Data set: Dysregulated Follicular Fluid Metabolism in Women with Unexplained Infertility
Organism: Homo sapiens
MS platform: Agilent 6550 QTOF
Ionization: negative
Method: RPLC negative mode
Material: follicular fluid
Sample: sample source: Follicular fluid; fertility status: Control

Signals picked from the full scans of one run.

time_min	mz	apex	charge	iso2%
6.38	232.9847	9.2e2	-	-
6.38	311.1838	8.4e2	-	-
6.38	188.9930	7.6e2	-	-
6.38	406.9007	6.8e2	-	-
6.38	469.1575	5.4e2	-	-
6.38	465.0829	4.6e2	-	-
6.38	382.1382	4.1e2	-	-
6.40	290.9843	1.5e3	-	-
6.40	414.9941	1.4e3	-	-
6.40	318.9862	1.4e3	-	-
6.40	402.9905	1.3e3	-	-
6.40	456.9962	1.3e3	-	-
6.40	467.0018	1.2e3	-	-
6.40	372.1730	9.3e2	-	-
6.40	482.1640	8.5e2	-	-
6.40	439.1252	7.4e2	-	-
6.40	430.1309	6.6e2	-	-
6.40	176.9206	5.4e2	-	-
6.40	229.8789	4.6e2	-	-
6.40	432.0056	4.2e2	-	-
6.40	268.7977	4.0e2	-	-
6.43	286.9883	1.5e3	-	-
6.43	348.9909	1.4e3	-	-
6.43	426.9907	1.3e3	-	-
6.43	620.2962	1.2e3	-	-
6.43	519.0044	1.1e3	-	-
6.43	210.8967	7.1e2	-	-
6.44	465.2451	2.1e3	-	-
6.44	304.9863	1.8e3	-	-
6.44	350.9958	1.5e3	-	-
6.44	418.9964	1.4e3	-	-
6.44	280.9853	1.3e3	-	-
6.44	276.9916	1.2e3	-	-
6.44	527.0122	9.8e2	-	-
6.44	551.0084	8.1e2	-	-
6.44	208.9833	7.3e2	-	-
6.44	175.8379	6.5e2	-	-
6.44	601.0137	6.1e2	-	-
6.44	314.8765	5.1e2	-	-
6.44	169.0086	5.1e2	-	-
6.44	232.9222	4.2e2	-	-
6.46	318.9911	1.6e3	-	-
6.46	314.9863	1.5e3	-	-
6.46	296.9867	1.1e3	-	-
6.46	194.9864	8.5e2	-	-
6.46	222.9962	8.4e2	-	-
6.46	568.9999	8.0e2	-	-
6.46	426.2135	7.8e2	-	-
6.46	194.0820	6.0e2	-	-
6.46	597.0110	6.0e2	-	-
6.46	621.0225	5.0e2	-	-
6.48	198.8051	2.0e3	-	-
6.48	422.9978	1.6e3	-	-
6.48	400.9900	1.6e3	-	-
6.48	384.9895	1.4e3	-	-
6.48	468.9998	1.3e3	-	-
6.48	495.0061	1.2e3	-	-
6.48	268.9906	1.0e3	-	-
6.48	162.0172	9.2e2	-	-
6.48	603.0129	5.5e2	-	-
6.48	262.7813	5.5e2	-	-
6.48	130.9231	4.9e2	-	-
6.48	188.9958	4.5e2	-	-
6.48	428.2101	3.1e2	-	-
6.51	388.9892	1.8e3	-	-
6.51	234.9957	8.7e2	-	-
6.51	258.9173	5.2e2	-	-
6.51	155.9106	5.1e2	-	-
6.51	553.1425	4.7e2	-	-
6.51	256.7662	4.5e2	-	-
6.51	158.9854	3.7e2	-	-
6.53	408.9921	1.7e3	-	-
6.53	420.9940	1.6e3	-	-
6.53	537.0011	1.1e3	-	-
6.53	142.9903	8.8e2	-	-
6.53	250.9925	7.2e2	-	-
6.53	233.0023	6.9e2	-	-
6.53	485.0779	6.7e2	-	-
6.53	448.3017	6.3e2	-	-
6.53	463.0801	5.7e2	-	-
6.53	128.0326	4.8e2	-	-
6.53	619.0140	4.6e2	-	-
6.55	442.9981	1.3e3	-	-
6.55	541.0057	1.1e3	-	-
6.55	162.9990	9.3e2	-	-
6.55	483.1578	7.7e2	-	-
6.55	406.8989	7.2e2	-	-
6.55	429.2622	4.5e2	-	-
6.56	176.8326	1.7e3	-	-
6.56	418.9925	1.6e3	-	-
6.56	429.1245	1.5e3	-	-
6.56	415.2103	1.5e3	-	-
6.56	428.9922	1.4e3	-	-
6.56	391.2381	1.0e3	-	-
6.56	164.9262	4.8e2	-	-
6.60	346.9905	1.6e3	-	-
6.60	434.9927	1.6e3	-	-
6.60	443.0020	1.3e3	-	-
6.60	549.0119	1.2e3	-	-
6.60	377.2488	8.8e2	-	-
6.63	422.1523	2.5e3	-	-
6.63	236.9895	1.2e3	-	-
6.63	232.9816	1.0e3	-	-
6.63	483.0735	6.8e2	-	-
6.63	165.8352	6.5e2	-	-
6.63	477.2321	6.1e2	-	-
6.63	489.2371	5.1e2	-	-
6.63	629.2217	4.5e2	-	-
6.65	437.1323	2.1e3	1	39
6.65	332.9893	1.2e3	-	-
6.65	233.1513	1.0e3	-	-
6.65	543.0127	9.8e2	-	-
6.65	168.9894	8.3e2	-	-
6.65	210.9985	8.3e2	-	-
6.65	140.9167	7.4e2	-	-
6.65	635.0316	4.6e2	-	-
6.65	631.0185	4.3e2	-	-
6.67	168.8338	2.3e3	-	-
6.67	515.0089	1.3e3	-	-
6.67	294.9858	1.2e3	-	-
6.67	555.0062	1.0e3	-	-
6.67	414.2021	6.3e2	-	-
6.67	202.9233	5.5e2	-	-
6.67	613.0091	5.2e2	-	-
6.71	547.0100	1.0e3	-	-
6.71	539.0077	1.0e3	-	-
6.71	506.0136	4.6e2	-	-
6.71	491.2547	4.3e2	-	-
6.72	398.9932	1.6e3	-	-
6.72	234.9923	7.9e2	-	-
6.72	176.9951	6.2e2	-	-
6.72	407.1362	5.8e2	-	-
6.72	607.0188	5.7e2	-	-
6.72	309.1999	4.9e2	-	-
6.74	484.2813	1.9e3	-	-
6.74	326.9844	1.3e3	-	-
6.74	379.2470	4.5e2	-	-
6.74	504.0138	3.8e2	-	-
6.76	362.9935	2.0e3	-	-
6.76	141.8881	1.1e3	-	-
6.76	129.8908	8.8e2	-	-
6.79	484.9961	1.6e3	-	-
6.79	306.9884	1.6e3	-	-
6.79	288.9900	1.1e3	-	-
6.79	197.0021	7.5e2	-	-
6.79	416.2145	5.9e2	-	-
6.79	155.9101	4.4e2	-	-
6.83	334.9874	1.8e3	-	-
6.83	364.9835	1.7e3	-	-
6.83	428.9960	1.7e3	-	-
6.83	402.9976	1.5e3	-	-
6.83	326.9879	1.3e3	-	-
6.83	332.9846	1.3e3	-	-
6.83	427.2127	1.0e3	-	-
6.83	177.8416	9.1e2	-	-
6.83	206.9877	8.9e2	-	-
6.83	212.9963	6.9e2	-	-
6.88	444.9966	1.7e3	-	-
6.88	463.0014	1.6e3	-	-
6.88	531.0010	1.5e3	-	-
6.88	284.9904	1.3e3	-	-
6.88	225.8425	1.1e3	-	-
6.88	244.9868	1.1e3	-	-
6.88	593.0096	8.9e2	-	-
6.88	234.9980	7.8e2	-	-
6.88	196.9927	7.4e2	-	-
6.88	383.1450	7.2e2	-	-
6.88	233.0016	6.7e2	-	-
6.88	178.9221	6.5e2	-	-
6.92	484.2759	2.2e3	-	-
6.92	352.9874	1.8e3	-	-
6.92	350.9905	1.5e3	-	-
6.92	318.9866	1.5e3	-	-
6.92	541.0014	1.2e3	-	-
6.92	509.2696	1.1e3	-	-
6.92	140.9491	8.7e2	-	-
6.92	309.2039	7.2e2	-	-
6.92	241.1781	7.0e2	-	-
6.92	525.2156	4.7e2	-	-
6.94	152.8812	2.7e3	-	-
6.94	485.0013	2.3e3	-	-
6.94	316.9841	2.1e3	-	-
6.94	311.2181	2.0e3	1	-
6.94	280.9866	1.9e3	-	-
6.94	713.4672	1.7e3	-	-
6.94	302.9847	1.5e3	-	-
6.94	246.9939	1.2e3	-	-
6.94	256.9809	1.1e3	-	-
6.94	174.9971	7.6e2	-	-
6.94	268.7981	5.5e2	-	-
6.94	459.2713	5.2e2	-	-
6.94	491.2974	5.1e2	-	-
6.95	354.9854	2.5e3	-	-
6.95	328.9885	2.0e3	-	-
6.95	232.9832	1.7e3	-	-
6.95	296.9939	1.6e3	-	-
6.95	192.8887	1.6e3	-	-
6.95	344.9914	1.5e3	-	-
6.95	511.2865	1.3e3	-	-
6.95	198.9982	8.6e2	-	-
